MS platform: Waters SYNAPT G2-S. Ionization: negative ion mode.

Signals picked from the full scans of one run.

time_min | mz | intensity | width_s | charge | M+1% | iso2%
6.58 | 329.159 | 5.1e4 | 17 | 1 | 17 | -
6.58 | 389.180 | 4.6e4 | 17 | 1 | 19 | -
6.58 | 527.211 | 3.1e4 | 17 | - | - | -
6.58 | 527.283 | 2.5e4 | 17 | - | - | -
6.58 | 547.214 | 2.1e4 | 22 | - | - | -
6.58 | 429.211 | 9.7e3 | 17 | 1 | 27 | -
6.58 | 624.336 | 6.6e3 | 17 | - | - | -
6.58 | 629.352 | 6.0e3 | 17 | - | - | -
6.58 | 411.162 | 5.6e3 | 12 | - | - | -
6.58 | 397.147 | 4.0e3 | 17 | - | - | -
6.58 | 331.139 | 3.8e3 | 25 | - | - | -
6.58 | 379.211 | 3.7e3 | 25 | - | - | -
6.58 | 295.165 | 3.6e3 | 25 | - | - | -
6.58 | 247.095 | 2.7e3 | 22 | - | - | -
6.64 | 467.190 | 7.5e4 | 21 | - | - | -
6.64 | 505.263 | 2.2e4 | 17 | 1 | 24 | 6
6.64 | 341.123 | 1.7e4 | 29 | 1 | 18 | -
6.64 | 581.258 | 8.7e3 | 13 | - | - | -
6.64 | 319.139 | 8.2e3 | 25 | - | - | -
6.64 | 521.200 | 6.9e3 | 29 | - | - | -
6.64 | 443.191 | 6.1e3 | 17 | - | - | -
6.64 | 429.175 | 5.9e3 | 21 | - | - | -
6.64 | 523.252 | 5.3e3 | 21 | 1 | 33 | -
6.64 | 507.222 | 5.2e3 | 17 | 1 | 27 | -
6.64 | 237.110 | 4.7e3 | 12 | - | - | -
6.64 | 413.179 | 3.5e3 | 37 | 1 | 30 | -
6.64 | 401.179 | 3.4e3 | 21 | - | - | -
6.64 | 643.368 | 3.3e3 | 29 | - | - | -
6.64 | 407.279 | 2.9e3 | 37 | - | - | -
6.64 | 476.191 | 2.5e3 | 17 | - | - | -
6.64 | 367.210 | 2.4e3 | 20 | - | - | -
6.72 | 427.195 | 2.8e4 | 16 | 1 | 23 | -
6.72 | 343.139 | 2.8e4 | 24 | 1 | 17 | -
6.72 | 415.196 | 2.1e4 | 20 | 1 | 19 | -
6.72 | 441.174 | 1.1e4 | 16 | - | - | -
6.72 | 622.320 | 1.1e4 | 21 | - | - | -
6.72 | 113.024 | 1.1e4 | 58 | - | - | -
6.72 | 249.111 | 8.5e3 | 20 | - | - | -
6.72 | 411.126 | 7.6e3 | 20 | 1 | 21 | -
6.72 | 300.126 | 7.1e3 | 16 | - | - | -
6.72 | 316.118 | 4.8e3 | 20 | - | - | -
6.72 | 495.182 | 4.2e3 | 12 | - | - | -
6.72 | 437.179 | 3.7e3 | 34 | 1 | 19 | -
6.72 | 471.258 | 3.0e3 | 24 | - | - | -
6.72 | 463.157 | 2.7e3 | 29 | - | - | -
6.78 | 526.245 | 3.1e4 | 12 | 1 | 36 | -
6.78 | 481.206 | 2.2e4 | 12 | - | - | -
6.78 | 271.154 | 1.9e4 | 17 | - | - | -
6.78 | 225.113 | 1.2e4 | 29 | - | - | -
6.78 | 269.139 | 8.2e3 | 20 | - | - | -
6.78 | 193.035 | 5.8e3 | 20 | - | - | -
6.78 | 457.206 | 5.5e3 | 34 | 1 | 23 | -
6.78 | 503.189 | 4.6e3 | 20 | - | - | -
6.78 | 529.263 | 4.4e3 | 29 | - | - | -
6.78 | 405.211 | 3.0e3 | 25 | - | - | -
6.78 | 532.311 | 2.6e3 | 25 | - | - | -
6.84 | 227.128 | 2.1e4 | 17 | - | - | -
6.84 | 565.299 | 8.5e3 | 16 | 1 | 32 | -
6.84 | 419.190 | 5.4e3 | 17 | - | - | -
6.84 | 279.163 | 5.4e3 | 37 | 1 | 15 | 7
6.84 | 297.180 | 5.2e3 | 16 | - | - | -
6.84 | 462.284 | 4.1e3 | 24 | - | - | -
6.84 | 441.138 | 2.7e3 | 34 | - | - | -
6.84 | 333.154 | 2.4e3 | 20 | - | - | -
6.92 | 331.175 | 2.0e5 | 13 | 1 | 14 | -
6.92 | 567.315 | 7.1e4 | 20 | - | - | -
6.92 | 463.232 | 3.5e4 | 17 | 1 | 24 | -
6.92 | 309.173 | 2.6e4 | 34 | 1 | 16 | -
6.92 | 367.139 | 2.4e4 | 17 | - | - | -
6.92 | 495.222 | 2.1e4 | 17 | - | - | -
6.92 | 429.175 | 2.0e4 | 17 | 1 | 19 | -
6.92 | 511.216 | 1.8e4 | 17 | - | - | -
6.92 | 399.162 | 1.5e4 | 20 | - | - | -
6.92 | 583.310 | 1.2e4 | 17 | - | - | -
6.92 | 446.290 | 8.9e3 | 17 | - | - | -
6.92 | 213.149 | 7.0e3 | 20 | - | - | -
6.92 | 435.126 | 5.1e3 | 29 | - | - | -
6.92 | 377.180 | 3.7e3 | 16 | - | - | -
6.92 | 401.217 | 3.6e3 | 17 | - | - | -
6.92 | 513.267 | 3.3e3 | 17 | - | - | -
6.92 | 499.290 | 2.4e3 | 20 | - | - | -
6.92 | 497.200 | 2.1e3 | 16 | 1 | 28 | -
6.98 | 511.290 | 3.3e5 | 17 | 1 | 25 | -
6.98 | 624.337 | 3.2e4 | 20 | - | - | -
6.98 | 579.277 | 2.3e4 | 20 | 1 | 33 | -
6.98 | 491.284 | 1.2e4 | 13 | - | - | -
6.98 | 229.144 | 8.4e3 | 17 | - | - | -
6.98 | 251.128 | 5.7e3 | 17 | 1 | 14 | -
6.98 | 531.219 | 3.4e3 | 25 | - | - | -
6.98 | 299.185 | 2.1e3 | 70 | - | - | -
7.06 | 345.155 | 5.0e4 | 12 | 1 | 17 | -
7.06 | 509.238 | 4.6e4 | 17 | 1 | 24 | -
7.06 | 417.212 | 2.4e4 | 22 | 1 | 25 | -
7.06 | 267.123 | 1.5e4 | 24 | - | - | -
7.06 | 413.142 | 1.4e4 | 12 | - | - | -
7.06 | 369.154 | 1.1e4 | 17 | - | - | -
7.06 | 627.373 | 9.1e3 | 17 | 1 | 33 | -
7.06 | 333.207 | 7.2e3 | 22 | - | - | -
7.06 | 470.228 | 6.8e3 | 22 | - | - | -
7.06 | 461.237 | 6.4e3 | 17 | - | - | -
7.06 | 169.123 | 5.3e3 | 29 | - | - | -
7.06 | 487.253 | 4.9e3 | 17 | 1 | 24 | -
7.06 | 459.222 | 4.6e3 | 42 | 1 | 26 | -
7.06 | 367.157 | 2.6e3 | 29 | - | - | -
7.06 | 443.227 | 2.5e3 | 34 | 1 | 26 | -
7.06 | 232.059 | 2.4e3 | 29 | 2 | 28 | -
7.06 | 471.223 | 2.3e3 | 25 | - | - | -
7.06 | 493.243 | 2.1e3 | 32 | - | - | -
7.12 | 465.248 | 4.4e5 | 17 | 1 | 23 | -
7.12 | 528.262 | 5.1e4 | 13 | 1 | 27 | 8
7.12 | 533.235 | 3.7e4 | 20 | - | - | -
7.12 | 175.025 | 3.3e4 | 17 | 1 | 6 | -
7.12 | 413.217 | 1.7e4 | 20 | 1 | 21 | 59
7.12 | 280.621 | 1.5e4 | 29 | 2 | 35 | -
7.12 | 389.181 | 1.1e4 | 20 | - | - | -
7.12 | 441.210 | 3.9e3 | 25 | 1 | 25 | -
7.12 | 457.168 | 2.9e3 | 20 | - | - | -
7.12 | 551.247 | 2.8e3 | 13 | - | - | -
7.12 | 241.144 | 2.5e3 | 29 | - | - | -
7.12 | 287.611 | 2.4e3 | 24 | 2 | 43 | -
7.12 | 253.144 | 2.2e3 | 20 | - | - | -
7.12 | 281.620 | 2.2e3 | 24 | 2 | 32 | -
7.20 | 509.274 | 4.6e4 | 20 | - | - | -
7.20 | 378.100 | 3.8e4 | 17 | 1 | 20 | -
7.20 | 607.346 | 8.0e3 | 16 | 1 | 39 | -
7.20 | 298.144 | 6.6e3 | 29 | - | - | -
7.20 | 439.194 | 5.5e3 | 34 | 1 | 22 | -
7.20 | 463.253 | 3.0e3 | 16 | - | - | -
7.26 | 495.295 | 2.4e5 | 17 | - | - | -
7.26 | 369.173 | 1.6e5 | 12 | 1 | 19 | 7
7.26 | 471.241 | 3.3e4 | 25 | 1 | 29 | 8
7.26 | 448.305 | 1.6e4 | 17 | - | - | -
7.26 | 410.199 | 6.9e3 | 12 | - | - | -
7.26 | 238.077 | 3.9e3 | 37 | 2 | 30 | -
7.26 | 381.154 | 3.3e3 | 20 | - | - | -
7.26 | 493.223 | 3.2e3 | 24 | - | - | -
7.26 | 491.227 | 2.3e3 | 17 | - | - | -
7.32 | 446.289 | 1.4e5 | 20 | - | - | -
7.32 | 183.139 | 7.7e3 | 20 | - | - | -
7.32 | 515.281 | 6.1e3 | 15 | - | - | -
7.32 | 511.254 | 5.8e3 | 15 | - | - | -
7.32 | 611.377 | 5.5e3 | 20 | - | - | -
7.32 | 245.067 | 3.9e3 | 33 | 2 | 16 | -
7.32 | 315.181 | 2.5e3 | 15 | - | - | -
7.40 | 489.269 | 1.3e4 | 12 | - | - | -
7.40 | 393.191 | 5.1e3 | 17 | - | - | -
7.40 | 419.227 | 4.4e3 | 17 | - | - | -
7.40 | 359.171 | 3.9e3 | 17 | - | - | -
7.40 | 525.233 | 2.7e3 | 25 | - | - | -
7.46 | 243.160 | 8.7e3 | 21 | - | - | -
7.46 | 567.316 | 6.0e3 | 20 | - | - | -
7.46 | 459.258 | 4.6e3 | 17 | - | - | -
7.46 | 493.279 | 3.4e3 | 13 | - | - | -
7.46 | 269.175 | 2.1e3 | 17 | - | - | -
7.54 | 311.168 | 7.5e4 | 28 | 1 | 18 | 5
7.54 | 395.206 | 8.4e3 | 17 | 1 | 25 | -
7.54 | 379.175 | 6.8e3 | 21 | - | - | -
7.54 | 224.061 | 5.7e3 | 44 | 2 | 29 | -
7.54 | 491.284 | 4.6e3 | 25 | - | - | -
7.54 | 379.155 | 2.9e3 | 40 | 1 | 27 | -
7.59 | 512.267 | 1.7e5 | 17 | 1 | 27 | -
7.59 | 534.249 | 2.1e4 | 20 | 1 | 31 | -
7.59 | 255.630 | 4.5e3 | 20 | - | - | -
7.67 | 341.003 | 2.9e3 | 15 | - | - | -
7.79 | 353.199 | 8.4e4 | 20 | 1 | 18 | 5
7.79 | 421.187 | 3.8e3 | 20 | - | - | -
7.79 | 591.353 | 3.1e3 | 17 | - | - | -
8.06 | 421.225 | 9.2e4 | 20 | 1 | 21 | 7
8.06 | 489.212 | 4.9e3 | 20 | 1 | 24 | -
8.14 | 447.237 | 1.5e4 | 15 | - | - | -
8.14 | 265.147 | 3.9e3 | 122 | - | - | -
8.20 | 393.170 | 1.3e4 | 33 | 1 | 20 | 8
8.20 | 465.211 | 2.8e3 | 20 | 1 | 27 | -
8.26 | 325.183 | 4.0e5 | 28 | 1 | 17 | 5
8.26 | 397.225 | 7.7e4 | 20 | 1 | 19 | -
8.26 | 455.245 | 8.3e3 | 12 | 1 | 23 | -
8.26 | 307.194 | 5.3e3 | 53 | 1 | 17 | 5
8.26 | 183.012 | 3.8e3 | 33 | 1 | 10 | 8
8.26 | 335.188 | 3.0e3 | 15 | - | - | -
8.26 | 465.100 | 2.5e3 | 41 | 1 | 32 | 12
8.34 | 293.178 | 5.0e5 | 20 | 1 | 12 | 4
8.34 | 573.177 | 2.1e3 | 25 | - | - | -
8.40 | 323.189 | 1.2e4 | 21 | 1 | 16 | -
8.40 | 361.165 | 1.1e4 | 20 | 1 | 17 | 7
8.40 | 433.095 | 2.7e3 | 20 | 1 | 26 | 16
8.54 | 441.251 | 5.2e4 | 17 | 1 | 20 | -
8.54 | 509.238 | 2.5e3 | 20 | - | - | -
8.68 | 573.179 | 3.8e3 | 17 | - | - | -
8.73 | 485.277 | 3.9e4 | 15 | 1 | 21 | 8
8.95 | 529.303 | 2.0e4 | 21 | 1 | 30 | 10
9.01 | 299.259 | 1.0e4 | 25 | 1 | 16 | -
9.09 | 573.329 | 5.1e3 | 28 | 1 | 26 | 11
9.29 | 311.201 | 4.1e3 | 25 | - | - | -
9.29 | 297.243 | 2.1e3 | 20 | 1 | 13 | -
9.43 | 194.906 | 2.5e3 | 163 | - | - | -
9.49 | 116.928 | 3.7e4 | 162 | - | - | -
9.49 | 349.205 | 1.1e4 | 37 | 1 | 19 | 7
9.49 | 216.853 | 3.3e3 | 33 | - | - | -
9.49 | 274.884 | 2.6e3 | 77 | 1 | 17 | -
9.49 | 256.846 | 2.1e3 | 37 | 1 | 28 | -
